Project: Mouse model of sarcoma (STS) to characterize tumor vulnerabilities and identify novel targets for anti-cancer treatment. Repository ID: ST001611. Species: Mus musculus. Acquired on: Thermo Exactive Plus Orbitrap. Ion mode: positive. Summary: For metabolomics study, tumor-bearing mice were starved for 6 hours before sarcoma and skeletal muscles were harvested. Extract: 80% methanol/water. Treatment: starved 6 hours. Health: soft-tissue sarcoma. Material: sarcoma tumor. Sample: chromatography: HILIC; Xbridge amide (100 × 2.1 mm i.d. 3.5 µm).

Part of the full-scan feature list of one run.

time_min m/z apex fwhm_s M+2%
9.26 78.956 1.7e6 5 -
9.26 324.908 1.3e6 5 -
9.26 258.936 1.3e6 5 -
9.26 250.892 7.2e5 5 -
9.26 180.904 5.8e5 6 -
9.28 202.970 8.1e6 9 7
9.28 120.966 4.2e6 9 7
9.28 242.962 3.9e6 9 9
9.28 308.934 3.8e6 10 7
9.28 390.937 1.7e6 10 6
9.28 266.923 1.1e6 6 -
9.28 464.953 9.9e5 7 14
9.28 348.927 5.9e5 7 -
9.30 284.973 2.1e7 10 7
9.30 366.976 5.7e6 10 7
9.30 472.940 1.0e6 10 6
9.30 554.943 8.1e5 8 8
9.32 448.979 3.6e6 9 6
9.32 530.983 1.9e6 9 9
9.32 612.985 8.1e5 8 -
9.32 546.957 7.7e5 10 10
9.32 636.947 5.2e5 8 -
9.34 268.999 1.2e8 9 1
9.34 186.996 5.2e7 12 1
9.34 351.002 2.5e7 9 2
9.34 433.005 2.1e7 8 2
9.34 515.009 1.1e7 8 3
9.34 374.963 8.4e6 9 2
9.34 456.966 6.7e6 9 2
9.34 597.012 4.9e6 8 4
9.34 538.970 4.9e6 8 3
9.34 620.973 3.0e6 8 3
9.34 679.014 2.2e6 8 4
9.34 254.983 2.0e6 10 -
9.34 702.976 1.7e6 8 -
9.34 398.924 1.6e6 14 -
9.34 144.985 1.5e6 13 -
9.34 480.928 1.4e6 12 -
9.34 414.956 1.1e6 10 9
9.34 496.959 1.1e6 9 -
9.34 761.017 1.1e6 8 -
9.34 784.979 1.0e6 8 -
9.34 644.934 9.7e5 9 -
9.34 726.937 7.7e5 9 -
9.34 843.020 6.1e5 6 -
9.34 418.990 5.7e5 9 -
9.34 526.989 5.4e5 7 -
9.34 336.986 5.1e5 9 -
9.34 392.990 5.1e5 12 -
9.36 104.992 7.6e7 12 -
9.36 292.960 1.7e7 10 1
9.36 226.988 1.5e7 13 11
9.36 562.931 1.2e6 12 -
9.36 497.968 6.9e5 7 -
9.36 210.957 5.3e5 15 -
9.38 128.954 4.5e7 15 1
9.38 332.953 2.6e6 12 -
9.38 262.982 7.6e5 18 -
9.38 344.985 5.4e5 14 -
9.38 578.962 5.3e5 9 -
9.40 250.949 3.9e6 14 -
9.42 164.930 1.4e6 16 -
9.42 247.004 5.6e5 19 14
9.47 142.948 6.5e5 21 -
9.47 168.946 6.1e5 12 -
9.49 140.068 6.8e5 14 -
9.51 95.060 3.2e6 4 -
9.58 95.061 7.6e6 9 -
9.67 112.087 1.7e7 16 -
9.67 124.025 6.8e5 27 -
9.67 83.061 6.4e5 21 -
9.69 95.061 7.5e6 13 -
9.69 118.086 3.1e6 14 -
9.74 98.975 1.8e6 19 -
9.97 98.976 1.6e6 8 -
9.99 124.025 5.5e5 14 -
10.05 165.051 8.1e5 61 -
10.05 156.077 7.1e5 81 -
10.10 98.976 1.7e6 8 -
10.23 301.153 5.2e5 9 -
10.43 246.182 8.9e6 15 1
10.43 98.976 2.0e6 32 -
10.43 203.151 1.9e6 25 -
10.46 357.250 8.6e6 12 2
10.48 179.129 1.0e7 12 -
10.55 84.081 7.2e5 6 -
10.58 161.129 1.3e6 11 1
10.60 191.139 6.3e5 13 -
10.60 399.145 5.7e5 11 4
10.62 147.113 5.8e6 14 -
10.62 130.087 3.7e6 16 1
10.62 84.081 1.5e6 13 -
10.65 189.160 1.1e7 16 -
10.65 132.077 2.9e6 41 -
10.74 175.119 2.6e7 17 -
10.79 140.002 1.4e6 98 -
10.79 124.025 9.1e5 53 -
10.79 88.076 7.1e5 123 -
11.32 98.976 1.7e6 81 -
11.35 124.025 8.2e5 28 -
11.63 88.076 5.9e5 21 -
11.90 88.076 6.0e5 17 -
12.00 124.025 8.1e5 32 -
